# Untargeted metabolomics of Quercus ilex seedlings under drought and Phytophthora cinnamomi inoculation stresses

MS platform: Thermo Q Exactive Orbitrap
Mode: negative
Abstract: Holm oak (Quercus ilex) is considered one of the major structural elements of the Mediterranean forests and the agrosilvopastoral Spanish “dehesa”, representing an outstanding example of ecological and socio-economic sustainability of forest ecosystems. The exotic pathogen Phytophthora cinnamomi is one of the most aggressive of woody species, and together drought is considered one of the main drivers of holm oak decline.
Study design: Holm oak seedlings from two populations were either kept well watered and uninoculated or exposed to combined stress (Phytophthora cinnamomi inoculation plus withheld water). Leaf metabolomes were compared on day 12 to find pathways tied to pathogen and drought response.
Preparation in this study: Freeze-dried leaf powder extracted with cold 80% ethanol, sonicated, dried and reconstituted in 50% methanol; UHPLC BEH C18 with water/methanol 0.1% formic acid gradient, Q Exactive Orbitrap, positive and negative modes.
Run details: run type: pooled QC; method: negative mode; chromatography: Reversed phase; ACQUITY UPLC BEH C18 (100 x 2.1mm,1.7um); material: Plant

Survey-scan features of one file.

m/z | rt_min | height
216.9282 | 3.67 | 5.7e5
467.0358 | 3.67 | 5.2e5
357.0823 | 3.67 | 5.0e5
113.5563 | 3.67 | 4.6e5
633.0729 | 3.69 | 4.5e6
316.0326 | 3.69 | 1.8e6
210.0406 | 3.69 | 1.4e6
361.1137 | 3.69 | 5.9e5
707.1607 | 3.69 | 5.5e5
576.1269 | 3.70 | 3.8e6
395.1918 | 3.70 | 2.8e6
451.2182 | 3.70 | 1.0e6
864.1895 | 3.70 | 9.7e5
305.0665 | 3.70 | 9.0e5
517.1767 | 3.70 | 5.6e5
399.1505 | 3.70 | 5.0e5
393.1763 | 3.70 | 4.4e5
300.1085 | 3.71 | 4.8e6
723.1561 | 3.71 | 2.1e6
346.1139 | 3.71 | 1.5e6
407.0650 | 3.71 | 1.1e6
389.1085 | 3.71 | 9.4e5
277.0714 | 3.71 | 6.9e5
403.1240 | 3.71 | 6.1e5
611.0672 | 3.71 | 5.8e5
457.1923 | 3.71 | 5.2e5
343.1032 | 3.71 | 4.7e5
419.0980 | 3.73 | 2.9e6
110.9757 | 3.73 | 1.9e6
355.0666 | 3.74 | 1.6e6
601.0538 | 3.74 | 1.3e6
123.0443 | 3.74 | 1.1e6
96.9600 | 3.74 | 1.0e6
91.4597 | 3.74 | 5.8e5
758.0905 | 3.74 | 5.7e5
796.0884 | 3.74 | 5.6e5
100.9334 | 3.75 | 4.3e6
892.1397 | 3.75 | 3.9e6
358.0621 | 3.75 | 3.1e6
191.0195 | 3.75 | 2.7e6
144.9232 | 3.75 | 1.7e6
115.9205 | 3.75 | 1.6e6
401.0541 | 3.75 | 1.5e6
301.1034 | 3.75 | 8.9e5
114.9339 | 3.75 | 8.4e5
1037.1792 | 3.75 | 7.9e5
175.0608 | 3.75 | 7.4e5
313.0921 | 3.75 | 7.0e5
311.0530 | 3.75 | 5.4e5
359.0980 | 3.75 | 5.0e5
72.2693 | 3.77 | 3.7e6
109.0290 | 3.77 | 3.4e6
323.0325 | 3.77 | 2.7e6
117.9285 | 3.77 | 2.1e6
133.0140 | 3.77 | 2.0e6
165.0190 | 3.77 | 2.0e6
290.0580 | 3.77 | 1.5e6
132.9233 | 3.77 | 1.5e6
481.1344 | 3.77 | 1.4e6
130.9440 | 3.77 | 1.4e6
144.7898 | 3.77 | 1.1e6
615.1278 | 3.77 | 1.0e6
121.0291 | 3.77 | 9.9e5
221.0815 | 3.77 | 9.7e5
587.1367 | 3.77 | 8.1e5
1017.2098 | 3.77 | 8.1e5
205.0503 | 3.77 | 7.3e5
118.9266 | 3.77 | 7.0e5
91.4603 | 3.77 | 6.3e5
580.1163 | 3.77 | 6.1e5
101.9335 | 3.77 | 6.0e5
99.9256 | 3.77 | 5.4e5
72.5201 | 3.77 | 5.2e5
355.0300 | 3.77 | 5.1e5
96.9670 | 3.77 | 4.9e5
341.0874 | 3.77 | 4.7e5
161.0241 | 3.77 | 4.6e5
379.0665 | 3.77 | 4.6e5
150.0319 | 3.77 | 4.5e5
125.0240 | 3.78 | 3.0e6
385.0325 | 3.78 | 2.9e6
123.0447 | 3.78 | 1.9e6
891.1329 | 3.78 | 1.4e6
677.1259 | 3.78 | 1.3e6
290.0885 | 3.78 | 9.8e5
421.0229 | 3.78 | 9.5e5
179.0348 | 3.78 | 9.4e5
203.0710 | 3.78 | 8.4e5
288.3913 | 3.78 | 7.7e5
632.0613 | 3.78 | 7.3e5
727.1929 | 3.78 | 6.6e5
271.0604 | 3.78 | 6.4e5
197.0452 | 3.78 | 5.7e5
159.0450 | 3.78 | 5.1e5
138.0318 | 3.78 | 5.1e5
187.0398 | 3.78 | 4.9e5
164.0112 | 3.78 | 4.5e5
609.1252 | 3.78 | 4.5e5
163.0396 | 3.79 | 3.7e6
465.1036 | 3.79 | 3.5e6
